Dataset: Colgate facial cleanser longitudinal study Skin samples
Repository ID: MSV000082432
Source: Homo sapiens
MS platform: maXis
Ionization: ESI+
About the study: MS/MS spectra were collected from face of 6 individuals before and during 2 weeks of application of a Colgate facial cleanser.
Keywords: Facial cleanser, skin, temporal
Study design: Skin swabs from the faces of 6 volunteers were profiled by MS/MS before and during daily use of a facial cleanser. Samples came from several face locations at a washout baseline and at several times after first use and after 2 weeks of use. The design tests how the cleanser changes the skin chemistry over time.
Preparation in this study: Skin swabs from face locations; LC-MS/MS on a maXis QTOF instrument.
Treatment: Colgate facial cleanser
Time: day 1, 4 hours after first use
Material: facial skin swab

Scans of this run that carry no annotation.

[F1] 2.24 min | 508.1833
123.0390 12
127.0371 12
132.1007 12
151.0412 14
163.0699 16
167.0725 15
171.0793 17
185.0705 9
195.0677 14
198.0882 14
211.0748 10
225.1088 17
233.0804 19
234.1180 12
235.0691 15
247.1199 14
251.0934 100
251.1209 40
252.0995 17
270.0874 15
275.0714 12
279.1253 25
282.1408 10
283.1523 12
301.0693 12
322.1385 15
324.1521 12
361.1169 14
376.1046 14
381.0606 11
385.1244 15
403.1408 13
419.0598 10
493.3065 11
506.1329 11
506.2041 13

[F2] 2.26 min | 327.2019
89.0614 100
131.0714 29
133.0840 34
134.0898 47
136.0678 21
137.0933 15
161.0931 21
164.0367 22
171.1178 18
173.0502 29
173.0877 23
177.1094 76
178.0990 26
183.1084 26
195.1020 20
212.0114 13
222.1392 23
236.0583 20
237.0185 26
239.0997 13
245.1298 19
250.0674 13
265.9877 24
267.2726 20
273.2180 20
283.1745 26
285.2832 18
292.2153 26
295.1810 13
299.2942 23
301.0516 20
309.1476 22
309.2106 18
311.1645 24
325.1694 45
325.2614 23

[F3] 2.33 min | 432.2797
89.0582 10
116.0748 17
123.0800 10
133.0860 30
151.0398 19
156.0749 14
165.0548 11
175.0876 9
177.1100 16
181.0495 11
182.0901 14
197.0809 9
198.0113 12
205.0921 10
212.0876 11
215.0543 9
221.1328 9
223.1490 11
230.0665 11
235.1167 13
249.1439 13
251.1303 11
252.1310 10
253.1346 10
263.0618 11
266.0555 9
303.0866 10
317.1104 10
327.1950 15
398.2437 9
413.2151 11
414.0739 12
414.2492 10
415.2573 97
416.2507 32
432.2837 100

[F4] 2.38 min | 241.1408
83.0475 18
101.0622 9
101.0945 11
107.0819 14
117.0887 10
161.0915 12
177.1354 15
200.9544 4
205.1244 8
205.1966 12
206.2013 8
207.1304 8
211.1349 9
223.0937 11
223.1706 9
223.2075 25
224.1288 13
225.1146 15
241.1437 100

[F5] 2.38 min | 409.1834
127.0390 6
159.0761 8
165.0947 7
169.0792 6
193.0878 9
193.1610 9
206.0883 9
209.0839 8
210.0816 7
233.1146 7
235.0953 5
237.0875 8
249.1184 12
251.0852 12
251.1235 8
261.1162 12
264.0933 6
268.0816 11
276.1432 9
277.1054 9
301.0682 8
308.0217 7
324.1990 9
333.1052 8
336.1881 5
347.0734 8
349.1623 7
349.1881 6
354.2487 7
357.1375 10
362.1212 7
364.1849 6
372.0704 7
396.1042 6
407.2004 28
409.1819 100

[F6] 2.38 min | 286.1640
101.0597 10
126.0573 15
139.1141 17
144.0628 15
146.1057 18
159.1254 14
163.0745 23
172.0614 100
175.1083 11
185.1212 14
187.1189 12
197.1886 12
200.0978 11
209.1148 10
213.1096 13
217.0827 13
235.0940 13
239.0952 9
240.1541 17
240.1813 14
241.1595 9
243.2357 12
249.1497 13
251.1691 13
267.1628 14
268.0788 17
269.1367 15
284.1577 45

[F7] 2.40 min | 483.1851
147.1123 5
175.0454 4
221.1532 5
237.0895 4
239.1432 4
241.1496 6
243.1336 7
249.0784 5
251.1225 13
255.0941 5
257.0998 4
257.1365 7
265.0865 9
278.1071 4
283.0992 4
285.0798 6
320.1184 5
345.0957 5
367.1010 5
480.2018 4
481.1808 10
481.2599 100
483.1876 91

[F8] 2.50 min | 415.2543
89.0573 14
103.0369 15
107.0495 11
127.0377 11
133.0872 27
148.0624 14
152.1120 12
159.1129 11
175.0685 11
175.1164 16
177.1099 28
184.0726 15
196.0645 23
201.1301 14
205.0794 10
214.1035 11
221.1387 13
230.1548 14
239.1575 16
257.1385 13
260.2031 16
265.0750 15
265.1719 21
266.1314 13
267.1739 14
287.1182 12
291.2056 17
300.1429 11
327.1998 22
331.1227 15
355.1291 15
371.2230 14
378.2427 12
399.2203 12
407.2397 11
415.2545 100

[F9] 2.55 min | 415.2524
89.0592 14
107.0670 4
117.0939 4
121.0619 5
131.0704 8
132.1036 6
133.0870 23
134.0856 4
151.0600 5
164.0472 3
175.1012 5
177.1152 15
178.1188 5
211.1092 4
221.1429 6
227.1786 5
231.0741 4
232.0882 4
239.1526 5
257.1386 4
265.0899 4
266.1165 5
283.1781 9
285.1385 3
307.1542 4
327.2069 7
353.2161 4
355.1814 5
371.2293 13
379.1880 4
395.2142 4
398.1678 3
399.2666 4
413.1727 4
413.2229 4
415.2578 100

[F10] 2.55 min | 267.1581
187.0756 5
231.1304 9
249.1126 100
249.1464 6
250.1166 16
267.1552 70

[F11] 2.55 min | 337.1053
128.9868 6
159.0967 1
180.1023 10
191.0459 6
199.1027 7
205.0871 7
219.1223 3
231.0904 2
235.1695 7
237.0363 6
239.1613 9
241.1167 2
243.1348 4
262.1763 4
265.1828 7
270.9917 5
273.2209 5
274.1057 6
280.0378 5
280.0810 4
283.1427 6
284.1688 5
290.2279 8
291.2690 7
293.2132 3
317.1733 6
320.1643 7
321.1677 7
335.1645 3
337.1054 100

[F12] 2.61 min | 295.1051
86.1040 89
95.0828 71
107.0514 100
133.0472 74
135.0448 75
139.1087 89
142.0981 88
143.1101 76
149.0941 96
165.0699 92
165.1250 74
167.1350 53
189.0948 58
211.1380 61
212.0821 72
225.0358 65
227.9880 58
230.1546 58
237.1040 88
237.1846 51
237.2360 61
239.1116 44
265.1024 74
277.1205 78
277.1878 38
277.2260 60
278.1471 75
278.1806 97
279.1477 64
293.1385 71

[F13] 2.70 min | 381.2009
99.0431 3
109.9871 5
113.0974 4
125.0970 4
143.1093 3
165.0667 4
167.1161 3
171.0997 4
173.0955 3
175.1185 5
181.0379 4
185.0764 3
193.0851 7
195.0964 5
207.1016 7
229.0848 4
231.0426 5
235.0812 5
245.1288 4
249.1179 6
250.1178 4
251.1671 3
253.1024 4
308.1950 4
319.0498 4
344.1709 3
345.1737 5
361.2022 5
362.1905 7
363.1654 6
363.1940 5
363.9767 4
364.2076 4
379.1821 12
379.2267 3
381.2003 100

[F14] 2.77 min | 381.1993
99.0415 5
107.0839 7
121.0366 7
141.0544 7
143.1046 15
160.0074 10
161.0538 7
163.0688 9
168.0773 7
169.0375 6
173.1003 6
181.0489 6
183.0482 7
185.1268 7
196.0348 8
205.1169 7
207.0725 6
211.0692 7
219.1027 7
241.1516 6
247.1330 6
249.1088 10
253.0972 6
268.1337 6
281.1329 5
295.1901 7
331.2188 5
333.1251 7
345.1442 20
345.1870 14
346.1830 9
363.1658 21
363.2018 19
364.1737 8
379.1879 6
381.2043 100

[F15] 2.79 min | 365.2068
95.0496 6
98.9732 8
120.0778 9
121.0980 8
132.1045 10
139.0467 6
143.1087 6
156.0765 8
161.1341 8
163.1290 6
164.0761 8
165.0914 7
167.0684 17
177.0504 7
182.0478 7
186.1126 8
201.1232 8
219.1465 14
223.0458 8
234.1195 7
247.1450 18
257.1023 8
265.0861 6
276.0727 7
289.1385 6
319.1548 6
330.1852 8
339.0812 6
345.1299 6
347.1357 13
347.2042 9
348.1858 7
350.0962 6
360.1818 10
363.1934 14
365.2058 100

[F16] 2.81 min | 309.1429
99.0454 4
121.0392 8
163.1445 2
165.1221 3
176.0734 3
181.0472 12
182.0520 3
183.1027 4
189.0877 3
189.1289 4
193.0797 4
213.1241 4
215.1455 3
221.1025 3
224.0878 7
237.0833 2
239.0598 2
248.0942 4
249.1441 5
251.1277 5
253.1476 3
254.0095 5
264.2456 7
269.1000 3
275.1665 7
289.1342 4
291.1553 4
292.2310 5
293.1087 4
294.1386 5
296.2208 2
307.0913 4
307.1501 11
307.1915 4
309.1426 100

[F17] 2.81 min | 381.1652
83.0171 7
121.0446 3
123.0443 9
166.0793 4
173.0695 6
175.0483 4
179.0646 4
181.0496 17
194.0820 3
207.0605 7
211.0735 3
218.0918 4
233.1136 12
234.1137 6
235.1346 4
241.0992 4
249.0914 4
250.1065 6
267.1313 4
272.0621 4
277.0900 4
315.1599 3
323.1559 4
333.1263 3
343.1566 4
345.1409 15
345.1810 4
346.1598 7
362.1199 4
362.1825 3
363.1515 23
363.1994 7
365.1969 3
366.0670 4
379.1754 5
381.1654 100

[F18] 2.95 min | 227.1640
85.0645 5
97.0673 7
99.0430 13
109.1000 21
111.1209 5
123.0810 8
125.0928 8
127.1125 70
133.1019 5
139.1115 8
149.1361 4
151.1122 16
167.1453 13
169.1245 14
173.1421 5
191.1429 19
192.1400 5
209.1188 12
209.1540 100
210.1572 21
227.1669 75

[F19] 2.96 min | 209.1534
98.0672 19
99.0446 25
109.1036 12
117.0684 13
121.1040 7
123.0847 21
151.1072 18
160.0867 20
163.1155 18
167.0686 12
167.1411 10
191.1000 10
191.1420 39
192.1012 8
209.1559 100

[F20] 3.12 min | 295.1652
97.1027 9
99.0427 11
102.0718 8
113.0637 6
126.1370 10
136.1132 6
139.0479 6
140.0578 12
148.0748 9
151.1144 7
163.1184 8
171.0649 8
176.1056 6
177.0901 7
187.0807 6
187.1508 6
199.0813 7
205.1216 6
211.1025 6
215.1286 6
219.1072 7
221.8207 2
235.0957 9
239.1600 4
243.1410 5
251.1596 3
259.1549 2
261.0380 5
264.2480 2
265.2505 4
273.9909 8
277.1477 15
278.1705 4
293.2046 2
295.1619 100

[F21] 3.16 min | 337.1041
97.0260 71
101.0267 60
110.0656 64
111.0786 72
113.0579 79
127.0752 57
134.1102 43
149.1341 62
168.0843 33
177.0483 52
178.0584 36
181.1008 49
183.0732 29
201.1528 46
211.1301 40
219.1108 52
225.1479 47
231.1167 59
234.9948 30
235.2429 37
264.1576 58
267.1541 37
274.1810 53
276.1830 100
276.6948 31
281.0584 44
294.2274 50
304.2008 44
317.2087 41
318.1641 59
320.2405 39
323.0213 38
335.1441 96
335.1852 50
335.2178 88
335.3482 29

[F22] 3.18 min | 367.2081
91.0344 12
95.0889 13
133.0815 13
141.0895 13
147.1131 12
149.1063 13
166.0579 13
167.0916 12
182.1008 16
183.0752 14
184.1379 10
199.1212 13
208.1302 14
219.1306 15
220.0721 18
231.1501 16
236.0851 15
251.1434 12
266.1963 11
267.1271 12
271.1032 13
281.1835 13
283.0953 13
291.9581 10
293.1494 11
303.1720 15
310.1714 11
313.1465 12
319.2089 14
323.1234 22
343.1950 11
347.1875 16
349.2049 23
351.1859 14
351.2414 15
365.2070 100

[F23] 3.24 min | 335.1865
86.0929 78
93.0723 56
99.0684 58
103.0703 69
113.0616 85
134.0836 68
137.1335 54
145.0865 78
149.0654 57
150.0677 100
151.0957 43
165.0948 63
173.0741 71
193.1470 42
197.1199 44
207.2512 42
222.1234 72
223.1635 52
235.1815 62
257.1256 72
261.1551 63
265.0711 66
283.0186 49
293.2270 56
299.1852 41
301.0694 42
304.1008 87
313.0689 54
316.2963 47
317.1724 68
317.2177 66
318.1860 69
319.1891 58
329.1497 52
333.1630 59
333.1918 61

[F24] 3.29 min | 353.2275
116.1052 44
122.0771 27
125.0488 39
153.0781 20
164.1144 23
175.0875 38
179.0905 29
179.1356 12
182.1330 39
187.0947 55
189.1030 30
197.1180 23
210.1281 34
221.1134 28
222.1199 34
251.1376 38
257.1398 28
267.0626 44
267.1587 29
268.0823 26
278.1642 27
279.1085 19
290.1197 21
295.1407 25
297.1556 41
305.1781 34
313.2848 24
314.1375 21
315.1917 21
317.1472 23
333.1809 50
334.1565 27
335.2062 71
337.1432 43
351.1875 100
351.2136 65

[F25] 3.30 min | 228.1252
105.0320 16
149.0583 100
193.1224 4
209.1510 11
211.0925 50
212.0965 6

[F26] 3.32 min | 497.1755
151.0389 100
152.0482 11
153.0556 7
169.0475 34
185.0832 44
275.1044 5
295.0761 17
297.1091 4
313.0992 38
314.0886 5

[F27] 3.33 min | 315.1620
83.0504 16
107.0495 22
109.0597 11
131.0527 27
133.0649 34
149.0440 16
149.0641 41
151.0435 16
151.0653 11
152.0468 18
174.1396 14
175.1109 14
183.0816 18
190.0894 13
191.1145 18
200.0747 14
209.0616 12
211.0394 14
211.0750 24
214.1089 12
216.1524 12
218.1465 12
223.1528 12
225.0931 21
237.0947 58
251.0955 16
259.2011 16
278.1349 12
279.1359 100
280.1291 49
295.2066 14
297.1538 39
298.1610 40
298.2246 12
299.0722 13
299.1403 11

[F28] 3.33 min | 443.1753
93.0772 14
103.0342 12
104.9885 12
107.0901 13
133.0881 31
164.1023 12
176.1027 17
194.0932 15
195.1224 15
203.1029 11
209.1241 12
209.1445 18
216.1371 18
217.1658 15
233.0826 100
246.0973 12
255.1371 13
270.0520 11
270.1199 14
278.1421 11
284.1614 14
299.0501 11
307.1329 18
307.1733 11
313.1232 12
326.1773 12
331.1247 15
375.0284 12
379.2065 12
391.2714 16
406.1928 11
409.2662 17
419.1417 13
428.2659 11
441.2025 39
441.3033 21

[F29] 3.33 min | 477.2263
83.0490 29
107.0512 22
127.0434 21
151.0355 40
158.1022 19
169.0538 21
175.1227 26
179.0766 19
187.0891 21
191.0682 32
208.0818 30
223.0824 26
229.0852 25
231.1662 23
233.0879 33
237.1041 47
238.0985 21
251.1154 33
263.1058 32
267.1248 27
267.1478 32
279.1425 100
281.1084 19
283.2440 23
284.2141 21
295.0760 33
297.1435 74
298.1461 57
314.1111 24
315.1662 25
328.0934 22
328.1542 20
328.2153 19
335.1947 23
440.2643 39
446.2073 20

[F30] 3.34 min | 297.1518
91.0570 23
99.0843 18
105.0772 15
130.0812 15
131.0432 19
132.0585 16
133.0715 68
143.1067 18
149.0602 23
159.0853 37
172.0940 20
175.1085 19
177.0947 40
197.0571 15
199.0834 22
202.1327 15
211.0890 26
225.1301 20
233.1309 19
237.0797 16
237.1098 16
237.2251 16
239.2463 19
256.2372 16
257.2629 39
259.1692 15
261.1266 15
261.1934 30
277.1634 19
278.1437 14
279.1440 100
279.2133 15
281.2365 23
295.1605 45
295.2262 18
297.1487 60

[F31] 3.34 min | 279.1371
84.0846 26
95.0818 26
96.0850 27
101.0626 27
107.0577 19
113.0598 24
131.0874 18
149.0180 27
153.1046 18
164.1615 6
164.9809 24
169.0593 23
173.0123 15
173.0380 23
179.1686 15
191.0242 19
203.1416 22
211.0734 34
219.1050 21
221.0818 12
221.1424 47
223.0912 31
225.0875 37
237.0393 20
238.1102 14
243.1627 38
247.1143 15
253.1086 16
259.2063 24
260.1725 14
261.1676 22
261.1812 25
261.2052 19
263.1657 13
277.1899 20
279.1404 100

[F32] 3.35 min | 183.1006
83.0860 9
95.0159 17
113.9630 14
143.0843 17
159.9680 13
161.1018 20
161.8095 4
165.0548 13
165.0835 14
165.1276 11
173.1275 7
183.0990 100

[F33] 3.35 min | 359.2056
86.0961 29
118.0850 41
127.0924 37
133.0871 36
139.1209 30
163.0709 88
164.0823 33
165.0528 32
167.0665 35
167.1050 38
174.1351 50
177.1234 38
181.0549 41
183.1587 33
185.1119 31
189.1257 41
207.1293 31
215.1210 32
216.0463 31
219.1520 35
235.1843 34
241.0866 38
255.2020 44
257.2327 30
298.0975 45
307.1963 81
315.1144 40
317.1490 30
323.2205 46
325.1983 100
339.2141 30
341.2029 57
343.1438 44
343.1904 68
357.1206 33
357.1529 45

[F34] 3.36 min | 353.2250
109.1166 6
121.1118 9
125.1035 8
129.1216 8
135.0847 5
145.0548 5
169.1125 8
181.0427 4
188.1273 7
195.0963 6
221.1795 9
235.1400 5
251.0728 5
262.1432 6
269.1286 5
288.2172 7
289.1312 5
295.1852 6
301.1459 6
310.1433 7
319.2339 5
321.1263 7
329.0436 4
333.1960 11
333.2229 4
334.2349 7
335.1724 12
336.1836 6
336.2204 8
346.7100 6
351.1618 20
351.2072 100

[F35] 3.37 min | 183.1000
93.0769 23
143.0811 19
158.9879 20
160.9619 22
160.9914 21
161.0968 44
165.0860 19
165.1255 20
166.1067 29
171.0243 26
183.0984 100

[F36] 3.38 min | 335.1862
99.1141 5
106.0323 9
120.0846 6
122.0642 9
150.0646 9
150.0919 9
156.0788 5
158.0679 9
165.0612 6
167.0812 11
176.0927 6
177.0530 6
185.1029 7
193.0811 4
215.0641 6
222.0822 6
228.1028 6
228.1299 4
235.0885 4
251.1140 5
263.1224 3
268.1594 6
270.1291 3
272.1219 6
274.1551 6
275.0773 8
292.1541 6
293.0720 4
299.1573 8
299.1976 9
301.1013 6
315.1248 14
317.1835 11
319.2989 5
333.2058 5
335.1891 100

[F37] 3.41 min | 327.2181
95.0537 49
98.9840 44
107.0902 52
111.0777 42
113.1046 48
119.0897 40
121.0730 40
125.0934 53
133.1030 51
143.1054 100
149.1000 52
151.1098 48
153.1341 40
161.0933 43
169.0888 66
173.1579 39
175.0760 39
177.0484 50
183.1098 63
207.1405 43
207.1665 48
209.1443 43
233.1638 39
267.1009 42
281.1903 45
285.2804 44
290.1438 40
291.1624 54
291.1994 62
292.2301 44
293.1830 52
307.2089 45
309.2130 45
311.1748 42
325.1605 46
325.1858 60

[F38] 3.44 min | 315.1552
149.0612 11
161.0926 4
165.0717 4
167.0609 5
179.0971 5
183.0976 5
199.0778 6
199.0922 6
211.0778 38
225.0919 12
237.0926 14
237.1223 7
241.0681 14
241.0977 10
279.1341 100
280.1439 38
281.1368 6
297.1508 58
298.1593 10

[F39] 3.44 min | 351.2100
121.0638 26
123.0783 28
165.1026 20
173.0665 19
175.1067 32
190.1321 17
195.1290 14
197.1218 20
211.0183 18
211.1733 19
231.1781 13
235.1001 79
237.1068 12
249.0828 33
251.0832 11
252.1355 13
267.1117 11
277.0947 12
280.0585 18
289.1396 15
291.1532 15
316.1863 12
321.1292 11
322.1331 13
325.2672 19
331.1925 11
331.2548 15
333.2052 100
333.2566 16
334.2088 19
335.1935 13
339.1149 14
347.8515 11
349.1627 44
349.1993 73
349.2498 11

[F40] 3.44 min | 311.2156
93.0748 46
97.1007 33
121.1052 36
123.0389 39
125.0970 35
127.1076 29
133.0968 46
140.0775 29
159.1165 32
165.0927 37
165.1303 29
167.1481 59
173.0966 34
179.1095 29
192.0611 36
193.1521 34
205.1231 35
209.1143 34
215.1132 29
233.2336 35
235.1687 46
242.0336 32
265.2473 42
271.2626 38
275.1124 29
275.1947 62
277.1464 44
277.1844 49
291.2113 30
292.1753 38
292.2138 36
293.1182 32
293.1564 38
293.2169 100
294.1529 29
309.1670 70
